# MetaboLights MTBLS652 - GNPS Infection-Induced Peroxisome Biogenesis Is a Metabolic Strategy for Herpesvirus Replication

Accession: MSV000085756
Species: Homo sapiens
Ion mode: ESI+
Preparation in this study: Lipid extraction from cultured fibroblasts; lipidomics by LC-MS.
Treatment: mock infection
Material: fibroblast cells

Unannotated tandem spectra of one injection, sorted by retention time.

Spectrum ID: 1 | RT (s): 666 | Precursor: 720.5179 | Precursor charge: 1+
# m/e|Int.
434.701|35
584.160|19
599.167|39
600.444|25
657.951|16
673.980|62
676.979|19
677.989|16
683.709|15
702.232|100
//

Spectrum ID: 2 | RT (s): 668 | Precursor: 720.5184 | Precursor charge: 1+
# m/e|Int.
476.029|11
562.227|12
568.348|15
598.859|65
599.678|17
658.329|11
670.788|11
673.860|39
702.239|100
711.725|21
//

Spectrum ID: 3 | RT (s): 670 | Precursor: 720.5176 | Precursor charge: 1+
# m/e|Int.
528.702|7
562.143|9
597.123|7
598.861|31
600.291|11
649.070|9
674.000|11
685.475|10
702.101|100
703.099|14
//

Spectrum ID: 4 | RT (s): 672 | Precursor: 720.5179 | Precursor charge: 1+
# m/e|Int.
399.164|14
525.236|14
545.793|51
562.253|14
598.870|52
631.748|43
657.006|13
673.929|33
702.176|100
703.452|12
//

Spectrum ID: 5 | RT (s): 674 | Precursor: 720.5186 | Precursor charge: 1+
# m/e|Int.
584.097|31
599.036|65
607.383|17
642.159|25
666.460|34
673.751|31
674.352|29
677.644|61
702.056|100
702.608|69
//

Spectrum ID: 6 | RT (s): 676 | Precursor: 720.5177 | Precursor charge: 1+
# m/e|Int.
546.038|15
576.529|10
585.383|31
599.083|24
618.971|11
652.120|12
661.408|25
673.905|26
699.194|13
702.224|100
//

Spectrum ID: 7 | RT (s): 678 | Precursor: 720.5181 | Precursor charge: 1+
# m/e|Int.
464.816|15
561.997|20
578.918|7
596.579|13
598.672|21
600.480|19
603.415|15
673.925|23
686.532|8
702.272|100
//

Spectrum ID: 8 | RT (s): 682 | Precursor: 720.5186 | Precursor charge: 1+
# m/e|Int.
342.836|13
362.077|14
563.200|15
643.147|20
657.579|25
673.838|19
677.334|13
701.037|12
702.082|100
702.612|32
//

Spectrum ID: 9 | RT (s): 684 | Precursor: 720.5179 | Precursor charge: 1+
# m/e|Int.
490.215|10
561.971|8
599.017|38
631.944|8
665.369|9
673.812|22
675.071|14
684.293|15
701.445|8
702.229|100
//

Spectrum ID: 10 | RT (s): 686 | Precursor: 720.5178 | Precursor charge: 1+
# m/e|Int.
476.284|13
561.959|18
568.014|9
579.087|11
598.806|34
634.868|8
673.376|13
673.883|22
683.751|10
702.252|100
//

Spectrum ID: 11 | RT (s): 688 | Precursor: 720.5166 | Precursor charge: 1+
# m/e|Int.
413.736|16
436.721|20
586.702|17
598.929|38
661.052|19
673.798|32
675.328|15
681.987|18
702.043|100
702.725|65
//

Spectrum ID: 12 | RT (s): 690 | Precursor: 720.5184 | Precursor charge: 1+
# m/e|Int.
476.257|22
562.040|15
565.760|22
584.559|13
598.773|82
659.199|16
677.899|13
683.705|43
702.219|100
703.579|13
//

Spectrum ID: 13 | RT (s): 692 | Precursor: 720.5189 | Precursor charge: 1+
# m/e|Int.
598.094|24
599.013|53
637.744|28
673.803|41
676.207|29
683.686|27
700.047|23
702.022|100
702.529|23
703.222|32
//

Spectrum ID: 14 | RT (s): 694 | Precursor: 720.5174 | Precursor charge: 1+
# m/e|Int.
476.096|18
494.281|17
547.323|17
567.332|12
598.696|41
599.460|17
619.548|19
620.985|13
685.892|13
702.289|100
//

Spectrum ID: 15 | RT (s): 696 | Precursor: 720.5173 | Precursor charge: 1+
# m/e|Int.
450.163|10
476.273|19
546.097|10
598.924|43
653.222|13
674.121|12
678.015|10
684.140|11
702.161|100
703.309|18
//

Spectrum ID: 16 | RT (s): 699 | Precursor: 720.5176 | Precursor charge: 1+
# m/e|Int.
476.358|13
598.953|39
635.088|8
651.827|9
674.289|15
683.737|14
701.430|22
702.101|100
702.623|15
703.168|15
//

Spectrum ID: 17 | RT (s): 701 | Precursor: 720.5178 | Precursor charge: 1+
# m/e|Int.
494.315|17
525.318|12
568.066|18
598.926|73
657.003|10
673.952|15
678.461|11
701.556|29
702.213|100
703.079|14
//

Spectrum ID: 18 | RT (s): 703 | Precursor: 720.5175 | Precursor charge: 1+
# m/e|Int.
476.243|9
494.176|24
525.740|10
548.272|10
598.722|13
599.256|32
634.321|10
676.111|19
693.080|9
702.087|100
//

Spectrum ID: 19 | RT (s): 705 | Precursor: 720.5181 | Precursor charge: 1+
# m/e|Int.
413.448|7
476.278|19
494.163|19
522.921|7
584.117|9
594.490|9
599.205|18
652.156|14
702.094|100
702.758|12
//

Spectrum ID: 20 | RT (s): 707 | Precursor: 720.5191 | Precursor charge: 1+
# m/e|Int.
476.157|39
574.510|16
598.891|40
620.618|11
660.815|13
673.832|21
677.954|15
701.942|39
702.499|100
703.076|15
//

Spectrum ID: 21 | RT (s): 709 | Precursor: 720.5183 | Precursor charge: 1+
# m/e|Int.
476.246|60
494.298|82
524.704|32
568.327|25
598.931|72
674.298|34
678.105|20
688.185|35
702.052|100
702.673|49
//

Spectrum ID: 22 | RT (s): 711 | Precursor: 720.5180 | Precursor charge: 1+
# m/e|Int.
476.294|25
494.162|44
513.620|18
562.317|47
598.939|40
652.042|18
674.036|54
701.696|18
702.217|100
702.894|17
//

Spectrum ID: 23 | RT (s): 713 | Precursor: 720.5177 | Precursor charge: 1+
# m/e|Int.
476.275|57
494.213|28
562.108|20
598.887|50
627.927|12
673.734|18
683.999|12
701.662|25
702.291|100
703.142|25
//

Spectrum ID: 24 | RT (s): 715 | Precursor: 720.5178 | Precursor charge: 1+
# m/e|Int.
476.248|22
494.090|39
583.666|13
590.366|11
598.960|26
602.625|11
673.624|11
674.152|16
683.651|16
702.191|100
//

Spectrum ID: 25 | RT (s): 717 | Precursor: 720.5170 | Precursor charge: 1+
# m/e|Int.
476.249|16
494.225|55
583.920|33
598.970|42
673.932|25
675.067|29
678.010|13
701.832|25
702.374|100
703.244|14
//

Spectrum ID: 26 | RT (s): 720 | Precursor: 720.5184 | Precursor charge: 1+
# m/e|Int.
476.284|25
494.273|30
532.379|10
568.070|22
583.352|18
598.967|24
657.289|11
678.042|22
701.813|23
702.382|100
//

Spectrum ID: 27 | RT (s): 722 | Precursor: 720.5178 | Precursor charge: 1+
# m/e|Int.
476.231|38
494.155|15
579.017|10
598.841|29
652.133|10
673.939|13
688.175|23
701.398|13
702.101|100
711.089|14
//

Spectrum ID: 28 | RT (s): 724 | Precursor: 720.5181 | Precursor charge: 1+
# m/e|Int.
437.353|15
494.217|21
583.943|19
598.849|25
600.438|8
601.122|9
656.586|10
673.680|31
702.147|100
712.041|10
//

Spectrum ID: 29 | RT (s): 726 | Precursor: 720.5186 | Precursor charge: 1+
# m/e|Int.
432.369|6
476.193|39
494.140|36
591.221|20
598.737|29
627.716|6
677.989|8
679.654|11
702.145|100
703.084|10
//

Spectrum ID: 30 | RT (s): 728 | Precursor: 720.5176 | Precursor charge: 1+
# m/e|Int.
476.245|40
566.170|7
589.988|8
598.977|21
673.742|6
674.703|7
677.664|10
683.740|6
702.128|100
703.238|9
//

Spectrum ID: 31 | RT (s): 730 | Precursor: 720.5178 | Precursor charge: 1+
# m/e|Int.
476.195|34
494.139|41
546.078|9
598.809|23
620.754|9
672.846|9
674.007|14
683.805|14
702.078|100
702.946|12
//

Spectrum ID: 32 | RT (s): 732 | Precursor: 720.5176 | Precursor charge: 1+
# m/e|Int.
476.225|30
494.118|52
562.111|21
567.947|12
598.856|32
674.047|26
677.692|16
684.035|19
702.157|100
702.757|29
//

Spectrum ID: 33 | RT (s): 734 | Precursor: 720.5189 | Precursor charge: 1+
# m/e|Int.
466.449|5
476.179|21
494.059|41
564.217|5
567.961|9
584.094|5
598.968|18
656.914|5
673.998|18
702.224|100
//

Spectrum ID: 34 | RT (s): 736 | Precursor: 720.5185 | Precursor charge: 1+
# m/e|Int.
476.329|27
494.199|30
562.107|17
598.946|35
663.197|12
673.728|28
688.347|13
701.204|12
701.970|100
702.472|84
//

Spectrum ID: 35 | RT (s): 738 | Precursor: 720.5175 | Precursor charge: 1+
# m/e|Int.
476.256|31
494.082|43
561.924|8
592.671|10
599.182|21
674.123|35
683.978|10
701.521|7
702.192|100
703.086|19
//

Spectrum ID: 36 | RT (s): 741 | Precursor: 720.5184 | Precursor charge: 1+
# m/e|Int.
476.223|56
494.366|31
525.237|7
563.045|11
597.912|7
598.819|37
656.823|8
674.069|15
683.888|9
702.247|100
//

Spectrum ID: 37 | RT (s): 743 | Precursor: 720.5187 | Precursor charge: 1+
# m/e|Int.
476.048|34
494.137|70
525.262|12
561.172|13
583.876|11
598.782|59
603.012|17
673.853|18
702.119|100
702.833|41
//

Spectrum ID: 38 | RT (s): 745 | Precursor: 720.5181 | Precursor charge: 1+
# m/e|Int.
494.171|25
562.144|10
563.181|9
579.146|18
599.114|15
657.313|11
674.017|22
675.413|9
688.215|9
702.298|100
//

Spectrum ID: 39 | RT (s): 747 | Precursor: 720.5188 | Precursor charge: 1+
# m/e|Int.
468.209|7
476.180|25
494.096|20
530.072|6
563.152|6
598.827|28
684.980|8
701.654|19
702.232|100
703.031|9
//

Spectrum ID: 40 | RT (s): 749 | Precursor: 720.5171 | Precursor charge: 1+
# m/e|Int.
476.267|14
494.060|33
584.414|11
598.657|18
599.188|21
600.864|7
673.905|15
701.650|8
702.274|100
703.467|8
//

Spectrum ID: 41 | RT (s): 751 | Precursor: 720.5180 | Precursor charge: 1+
# m/e|Int.
420.175|7
476.132|20
494.178|22
598.887|27
599.805|9
675.050|14
677.273|7
683.814|6
702.295|100
704.042|7
//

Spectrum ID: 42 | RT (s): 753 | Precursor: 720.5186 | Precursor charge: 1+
# m/e|Int.
476.242|38
494.026|37
524.256|17
548.824|9
562.053|13
579.167|13
598.940|45
674.813|15
702.044|100
702.868|28
//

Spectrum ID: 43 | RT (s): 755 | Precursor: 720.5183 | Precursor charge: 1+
# m/e|Int.
476.218|31
494.104|15
553.327|9
561.292|5
599.144|14
645.504|6
673.857|15
688.734|5
702.117|100
702.816|6
//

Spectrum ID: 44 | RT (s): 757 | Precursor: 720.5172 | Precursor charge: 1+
# m/e|Int.
476.017|14
494.185|29
584.091|9
599.202|8
656.901|8
661.423|10
673.945|17
676.669|7
702.122|100
702.905|15
//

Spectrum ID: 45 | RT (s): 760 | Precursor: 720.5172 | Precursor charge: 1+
# m/e|Int.
309.306|7
476.324|26
494.030|29
620.969|11
658.947|6
674.002|14
677.901|7
684.526|6
702.347|100
710.282|6
//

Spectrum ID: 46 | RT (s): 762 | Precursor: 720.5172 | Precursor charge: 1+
# m/e|Int.
476.192|28
493.860|22
583.998|8
598.839|38
673.989|8
674.715|13
684.652|9
692.837|11
702.174|100
702.965|9
//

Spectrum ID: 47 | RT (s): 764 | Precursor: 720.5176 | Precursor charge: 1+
# m/e|Int.
476.117|21
494.112|60
574.960|9
597.675|21
598.972|33
652.240|10
661.363|13
674.080|20
701.958|75
702.586|100
//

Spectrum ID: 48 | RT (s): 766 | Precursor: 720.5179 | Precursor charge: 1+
# m/e|Int.
476.308|37
494.247|32
583.096|10
584.062|24
598.756|51
613.956|9
673.900|30
701.680|24
702.261|100
703.030|22
//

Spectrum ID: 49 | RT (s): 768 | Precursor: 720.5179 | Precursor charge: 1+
# m/e|Int.
447.980|21
476.064|54
494.335|78
598.985|32
616.186|18
624.556|29
642.421|19
673.865|28
701.882|98
702.399|100
//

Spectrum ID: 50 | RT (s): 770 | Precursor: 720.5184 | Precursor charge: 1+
# m/e|Int.
476.472|15
478.344|7
494.218|17
562.240|9
584.042|7
599.008|36
652.077|7
675.056|14
702.134|100
703.055|11
//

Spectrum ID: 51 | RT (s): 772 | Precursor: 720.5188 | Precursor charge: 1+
# m/e|Int.
342.348|6
476.097|14
494.141|23
594.624|7
598.917|22
599.932|11
656.498|7
657.375|13
702.171|100
702.933|21
//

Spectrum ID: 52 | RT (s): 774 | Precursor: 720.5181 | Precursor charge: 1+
# m/e|Int.
476.273|91
494.046|100
579.193|13
598.999|36
620.727|22
661.199|14
674.713|9
683.819|15
702.170|88
702.874|12
//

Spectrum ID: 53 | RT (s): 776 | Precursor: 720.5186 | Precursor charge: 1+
# m/e|Int.
390.948|7
476.114|15
494.251|11
499.400|8
598.953|19
609.905|7
651.956|8
678.096|7
701.710|16
702.320|100
//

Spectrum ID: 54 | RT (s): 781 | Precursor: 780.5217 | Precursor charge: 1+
# m/e|Int.
311.199|14
391.079|24
595.465|12
621.172|17
639.265|100
660.302|16
662.246|12
721.274|48
743.920|13
762.176|86
//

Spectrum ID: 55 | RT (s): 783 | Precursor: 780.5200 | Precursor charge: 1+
# m/e|Int.
311.197|19
361.043|11
385.110|15
639.198|100
681.846|20
721.191|33
734.689|11
748.312|23
762.159|64
763.210|13
//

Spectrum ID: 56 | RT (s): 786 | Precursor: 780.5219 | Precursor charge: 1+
# m/e|Int.
311.145|34
364.206|18
621.338|34
639.196|100
721.036|35
733.799|45
744.823|26
761.538|17
762.153|82
762.715|25
//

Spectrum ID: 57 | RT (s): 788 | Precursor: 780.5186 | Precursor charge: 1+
# m/e|Int.
311.261|32
513.898|14
621.222|31
639.250|100
721.224|23
733.966|14
745.824|18
761.747|29
762.326|62
763.320|16
//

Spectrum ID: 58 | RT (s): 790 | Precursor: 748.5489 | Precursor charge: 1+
# m/e|Int.
406.984|5
432.842|9
603.971|7
607.302|16
613.194|7
684.827|6
689.561|8
702.267|8
729.842|31
730.381|100
//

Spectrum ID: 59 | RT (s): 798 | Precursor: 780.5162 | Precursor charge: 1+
# m/e|Int.
311.213|41
385.167|19
390.221|23
595.382|18
621.435|36
639.347|100
681.987|19
721.347|27
761.795|46
762.364|49
//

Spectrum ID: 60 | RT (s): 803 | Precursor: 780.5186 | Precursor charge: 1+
# m/e|Int.
311.076|22
385.315|18
416.933|15
602.183|15
621.338|15
639.259|71
680.816|13
720.952|30
744.461|13
762.041|100
//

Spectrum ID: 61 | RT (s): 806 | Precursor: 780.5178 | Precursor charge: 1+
# m/e|Int.
293.091|12
310.955|22
547.412|8
595.203|8
621.434|16
639.270|100
663.252|8
721.344|27
761.944|54
762.553|15
//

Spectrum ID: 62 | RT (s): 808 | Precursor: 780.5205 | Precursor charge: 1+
# m/e|Int.
311.251|23
390.472|24
516.897|8
639.175|100
681.312|11
681.978|9
720.950|21
733.959|19
737.078|9
762.289|62
//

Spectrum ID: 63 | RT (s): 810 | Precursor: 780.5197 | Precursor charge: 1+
# m/e|Int.
311.075|20
390.066|15
597.226|7
621.278|15
625.153|7
638.593|15
639.288|100
720.992|32
737.371|8
762.159|74
//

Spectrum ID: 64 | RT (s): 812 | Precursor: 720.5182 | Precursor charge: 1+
# m/e|Int.
476.212|22
478.126|22
494.090|28
496.163|36
573.350|15
578.936|15
599.007|16
661.309|17
701.645|17
702.266|100
//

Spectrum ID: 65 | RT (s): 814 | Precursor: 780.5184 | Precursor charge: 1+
# m/e|Int.
311.306|7
568.156|7
621.287|29
632.212|6
639.156|100
721.203|51
733.636|18
744.091|16
748.594|6
762.236|96
//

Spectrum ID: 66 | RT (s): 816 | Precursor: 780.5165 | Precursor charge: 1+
# m/e|Int.
311.204|38
530.948|8
597.353|19
621.330|11
639.176|100
680.985|23
719.018|8
721.345|29
737.468|9
762.098|82
//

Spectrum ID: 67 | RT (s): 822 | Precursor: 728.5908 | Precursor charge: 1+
# m/e|Int.
361.275|13
384.926|10
459.098|14
543.460|7
561.853|26
587.343|18
692.190|7
696.063|7
710.452|48
711.095|100
//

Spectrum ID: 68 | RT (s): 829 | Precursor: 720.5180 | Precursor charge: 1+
# m/e|Int.
468.214|21
496.243|19
579.155|30
584.380|25
620.849|23
661.414|18
673.913|42
702.108|100
702.648|46
703.576|21
//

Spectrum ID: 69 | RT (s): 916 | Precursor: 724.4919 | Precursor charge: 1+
# m/e|Int.
390.187|9
497.151|9
553.474|9
582.842|9
583.373|23
623.176|8
661.259|12
679.020|100
705.734|12
706.401|15
//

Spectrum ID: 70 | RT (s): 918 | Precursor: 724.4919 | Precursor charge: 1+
# m/e|Int.
361.285|7
479.229|14
480.336|11
583.285|20
622.789|6
623.337|11
661.283|7
679.082|100
706.686|8
707.263|9
//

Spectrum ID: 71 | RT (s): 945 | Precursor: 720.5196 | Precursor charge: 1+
# m/e|Int.
339.146|12
478.070|24
561.186|100
573.655|11
578.332|14
579.211|93
661.183|30
674.110|11
685.302|13
702.288|48
//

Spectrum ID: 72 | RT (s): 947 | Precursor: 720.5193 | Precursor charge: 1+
# m/e|Int.
325.286|14
339.138|23
430.952|12
432.949|18
478.225|39
561.374|100
579.339|80
598.892|21
661.216|38
702.258|20
//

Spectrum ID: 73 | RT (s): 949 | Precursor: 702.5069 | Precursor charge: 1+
# m/e|Int.
355.109|50
370.788|41
428.926|76
444.894|50
448.312|49
476.125|44
643.422|44
652.564|100
666.444|42
684.495|83
//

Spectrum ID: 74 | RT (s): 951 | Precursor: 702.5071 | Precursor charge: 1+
# m/e|Int.
370.912|35
377.174|27
428.949|30
444.804|41
446.746|29
466.062|28
476.054|53
652.549|30
684.209|45
690.062|100
//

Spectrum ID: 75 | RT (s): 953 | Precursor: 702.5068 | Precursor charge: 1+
# m/e|Int.
448.130|47
476.330|69
494.203|47
540.002|39
561.364|35
653.246|39
656.943|39
666.869|47
683.246|34
684.187|100
//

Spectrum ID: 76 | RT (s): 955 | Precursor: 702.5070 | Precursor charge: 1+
# m/e|Int.
428.748|77
444.531|60
445.192|72
448.181|58
476.168|70
494.268|80
561.474|55
652.530|100
666.025|53
683.609|84
//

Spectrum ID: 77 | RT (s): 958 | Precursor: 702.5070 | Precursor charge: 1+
# m/e|Int.
444.975|42
448.116|100
476.254|42
494.200|56
643.208|41
666.033|38
683.653|72
684.339|36
685.641|37
690.330|63
//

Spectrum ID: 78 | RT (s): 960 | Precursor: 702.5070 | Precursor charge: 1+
# m/e|Int.
266.802|36
428.929|68
448.135|62
476.045|68
561.257|35
652.244|35
683.046|34
684.068|47
685.060|33
690.163|100
//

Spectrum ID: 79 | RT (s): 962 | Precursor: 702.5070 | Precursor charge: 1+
# m/e|Int.
428.870|96
444.770|56
466.202|65
476.273|54
494.247|85
561.209|66
639.208|70
643.375|52
666.204|64
683.474|100
//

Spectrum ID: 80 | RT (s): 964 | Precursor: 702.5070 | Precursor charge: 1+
# m/e|Int.
444.989|43
448.244|80
466.141|53
476.240|79
493.995|46
561.185|53
572.953|70
666.665|44
683.617|53
684.419|100
//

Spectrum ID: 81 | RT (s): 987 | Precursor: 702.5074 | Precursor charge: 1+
# m/e|Int.
370.702|29
428.849|51
444.734|41
448.148|61
466.150|74
476.212|69
494.202|100
652.700|32
683.403|52
684.332|91
//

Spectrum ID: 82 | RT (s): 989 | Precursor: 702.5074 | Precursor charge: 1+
# m/e|Int.
428.975|31
448.220|85
466.061|35
476.285|53
494.081|61
643.106|32
659.412|30
666.156|36
683.400|100
684.297|32
//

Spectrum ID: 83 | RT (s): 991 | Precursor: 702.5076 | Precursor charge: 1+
# m/e|Int.
448.298|100
466.133|44
476.134|59
478.229|36
492.124|40
494.135|73
561.008|48
683.392|56
684.229|60
684.915|35
//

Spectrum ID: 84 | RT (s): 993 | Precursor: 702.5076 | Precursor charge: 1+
# m/e|Int.
428.926|43
444.858|96
448.253|100
450.124|42
466.062|77
476.278|100
494.207|93
519.309|97
684.228|74
685.009|96
//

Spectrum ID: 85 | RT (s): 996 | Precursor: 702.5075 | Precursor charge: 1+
# m/e|Int.
444.849|24
448.110|28
466.144|62
476.198|100
494.212|36
519.346|29
561.292|21
659.441|20
683.395|90
684.534|27
//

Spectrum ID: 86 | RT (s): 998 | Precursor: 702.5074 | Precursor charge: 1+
# m/e|Int.
370.764|76
444.819|33
448.222|62
466.046|35
476.313|100
494.211|69
656.150|31
666.280|56
683.464|79
684.389|34
//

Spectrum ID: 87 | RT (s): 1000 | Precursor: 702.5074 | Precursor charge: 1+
# m/e|Int.
428.820|30
444.911|31
448.229|44
450.244|28
476.254|56
492.234|34
494.129|36
561.366|48
683.077|35
684.349|100
//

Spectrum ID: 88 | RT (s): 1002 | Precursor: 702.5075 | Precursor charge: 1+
# m/e|Int.
428.925|60
448.162|86
466.131|70
476.188|100
494.266|85
519.285|40
561.153|56
573.635|39
682.949|46
684.820|64
//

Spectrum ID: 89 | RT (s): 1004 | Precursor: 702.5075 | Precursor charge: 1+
# m/e|Int.
428.719|48
448.192|94
476.172|83
491.964|43
494.213|55
642.803|38
643.304|100
655.943|38
683.607|59
684.292|43
//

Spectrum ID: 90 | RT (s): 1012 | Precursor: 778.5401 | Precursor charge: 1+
# m/e|Int.
476.204|9
494.185|15
524.179|29
593.299|14
637.274|17
673.238|7
679.153|23
759.047|82
759.559|28
760.236|100
//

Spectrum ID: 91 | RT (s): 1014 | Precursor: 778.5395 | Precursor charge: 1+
# m/e|Int.
476.119|8
494.154|16
524.244|17
593.374|9
637.118|17
637.626|3
679.146|21
759.144|100
760.118|68
760.825|3
//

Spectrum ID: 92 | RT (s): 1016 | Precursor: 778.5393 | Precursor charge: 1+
# m/e|Int.
476.218|12
494.142|17
524.134|18
542.119|4
593.417|9
623.166|5
637.222|21
679.084|15
759.166|100
760.176|70
//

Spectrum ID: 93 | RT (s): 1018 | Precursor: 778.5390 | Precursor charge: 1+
# m/e|Int.
476.059|15
494.138|19
524.203|25
593.463|7
637.440|14
673.174|9
679.160|24
735.023|7
759.161|100
760.120|76
//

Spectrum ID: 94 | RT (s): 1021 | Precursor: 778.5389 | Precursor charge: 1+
# m/e|Int.
476.310|20
494.147|26
524.169|38
542.211|16
593.106|12
637.418|33
673.078|15
679.090|33
759.231|100
760.224|96
//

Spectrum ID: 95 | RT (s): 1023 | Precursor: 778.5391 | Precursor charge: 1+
# m/e|Int.
476.031|22
494.279|21
524.208|43
593.460|9
595.330|10
636.947|10
637.450|11
679.054|26
759.243|100
760.240|62
//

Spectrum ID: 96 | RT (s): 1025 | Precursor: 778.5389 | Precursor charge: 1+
# m/e|Int.
476.164|49
494.235|45
524.219|57
542.184|20
593.358|15
619.155|12
637.239|32
679.196|47
759.219|100
760.333|58
//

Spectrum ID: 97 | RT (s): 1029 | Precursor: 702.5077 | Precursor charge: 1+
# m/e|Int.
450.155|100
468.050|92
474.045|77
476.213|45
478.255|27
492.103|57
561.258|31
643.106|56
683.447|53
684.362|26
//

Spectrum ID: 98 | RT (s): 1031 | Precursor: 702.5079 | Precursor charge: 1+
# m/e|Int.
450.254|67
468.138|36
474.108|100
476.013|19
478.312|18
492.126|29
519.301|22
642.946|31
683.495|37
684.348|65
//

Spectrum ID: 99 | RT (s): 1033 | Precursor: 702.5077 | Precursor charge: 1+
# m/e|Int.
446.382|36
450.125|69
468.235|77
474.204|100
492.147|32
494.278|44
519.210|28
561.029|27
643.116|45
684.045|48
//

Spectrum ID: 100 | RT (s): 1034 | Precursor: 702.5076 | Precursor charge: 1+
# m/e|Int.
446.242|16
448.364|14
450.237|64
468.167|52
474.107|100
492.143|26
519.329|28
643.204|18
683.525|37
684.529|38
//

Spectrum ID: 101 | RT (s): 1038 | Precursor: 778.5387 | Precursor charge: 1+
# m/e|Int.
476.056|40
494.337|35
505.329|28
524.096|61
568.016|29
593.327|25
637.318|68
759.076|100
759.772|43
760.418|47
//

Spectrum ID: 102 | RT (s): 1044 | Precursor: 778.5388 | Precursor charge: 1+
# m/e|Int.
450.122|59
476.153|63
494.071|67
505.069|88
522.068|51
523.078|89
524.041|100
568.199|52
759.417|73
760.165|70
//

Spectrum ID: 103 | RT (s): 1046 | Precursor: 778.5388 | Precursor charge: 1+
# m/e|Int.
450.291|60
476.123|54
494.281|56
504.186|69
505.209|100
523.159|77
524.126|70
568.107|48
637.148|63
759.994|57
//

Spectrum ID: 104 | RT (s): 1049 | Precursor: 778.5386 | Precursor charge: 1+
# m/e|Int.
450.181|61
494.147|71
504.214|78
505.284|91
523.170|100
524.235|72
568.224|69
637.246|62
759.248|91
760.256|72
//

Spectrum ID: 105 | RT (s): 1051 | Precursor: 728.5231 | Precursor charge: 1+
# m/e|Int.
468.028|13
474.185|84
476.139|100
492.133|41
494.085|30
500.267|18
545.224|26
587.061|21
598.471|10
696.082|12
//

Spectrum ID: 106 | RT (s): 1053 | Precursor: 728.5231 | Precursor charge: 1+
# m/e|Int.
463.978|15
474.210|80
476.181|100
492.107|51
494.166|38
545.370|27
587.233|20
669.260|18
685.477|17
715.605|19
//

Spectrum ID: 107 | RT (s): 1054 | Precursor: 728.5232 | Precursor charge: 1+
# m/e|Int.
337.039|15
467.886|27
474.098|73
476.146|100
478.131|16
492.270|50
494.168|40
545.410|24
587.097|20
710.254|29
//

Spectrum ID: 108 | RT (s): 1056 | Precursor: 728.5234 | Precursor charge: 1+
# m/e|Int.
474.235|56
476.134|100
492.226|81
493.905|36
494.422|41
545.078|19
586.240|20
587.134|52
669.193|32
710.324|13
//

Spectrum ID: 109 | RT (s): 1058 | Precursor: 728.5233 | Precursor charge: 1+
# m/e|Int.
450.014|17
474.109|79
476.130|100
492.032|42
493.890|59
494.489|15
545.241|20
587.301|43
664.819|20
669.176|20
//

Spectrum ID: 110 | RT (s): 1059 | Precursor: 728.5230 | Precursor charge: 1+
# m/e|Int.
468.117|18
474.121|100
476.253|74
492.208|68
494.104|69
499.883|20
545.232|15
586.582|21
587.241|17
682.863|19
//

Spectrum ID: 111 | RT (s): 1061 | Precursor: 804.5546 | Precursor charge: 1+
# m/e|Int.
476.201|47
524.062|9
550.249|37
568.205|51
593.740|5
619.214|100
619.928|5
663.077|24
745.254|11
786.035|40
//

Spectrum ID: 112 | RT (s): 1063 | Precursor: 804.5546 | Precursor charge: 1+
# m/e|Int.
476.209|71
502.205|13
524.052|16
550.115|44
567.684|12
568.215|68
619.214|100
663.208|24
785.345|35
786.333|79
//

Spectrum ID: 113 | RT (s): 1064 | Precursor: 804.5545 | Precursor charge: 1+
# m/e|Int.
476.237|54
494.196|10
550.249|31
568.236|38
619.254|100
621.255|10
663.089|11
699.191|13
745.079|11
786.223|39
//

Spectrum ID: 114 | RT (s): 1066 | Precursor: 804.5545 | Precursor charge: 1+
# m/e|Int.
476.147|61
494.293|14
524.180|9
550.190|44
568.203|50
619.235|100
663.244|17
784.880|17
785.399|9
786.256|44
//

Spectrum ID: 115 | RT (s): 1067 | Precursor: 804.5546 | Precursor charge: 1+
# m/e|Int.
476.259|41
494.091|8
520.273|7
524.056|6
550.137|38
568.225|51
619.173|100
663.309|13
785.292|11
786.138|42
//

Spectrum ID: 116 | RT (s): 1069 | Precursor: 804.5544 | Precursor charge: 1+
# m/e|Int.
476.139|42
494.259|7
502.261|12
520.343|7
550.173|34
568.148|41
619.243|100
663.239|9
785.213|16
786.192|62
//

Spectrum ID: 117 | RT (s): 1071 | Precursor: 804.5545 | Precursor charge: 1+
# m/e|Int.
476.245|59
502.314|14
524.212|9
550.296|37
568.104|43
619.269|100
621.298|16
663.215|25
785.121|25
786.234|66
//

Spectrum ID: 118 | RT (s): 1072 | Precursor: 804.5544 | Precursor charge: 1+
# m/e|Int.
341.258|7
476.124|22
494.278|8
550.172|28
568.064|39
619.233|100
621.192|9
663.213|12
785.189|12
786.199|63
//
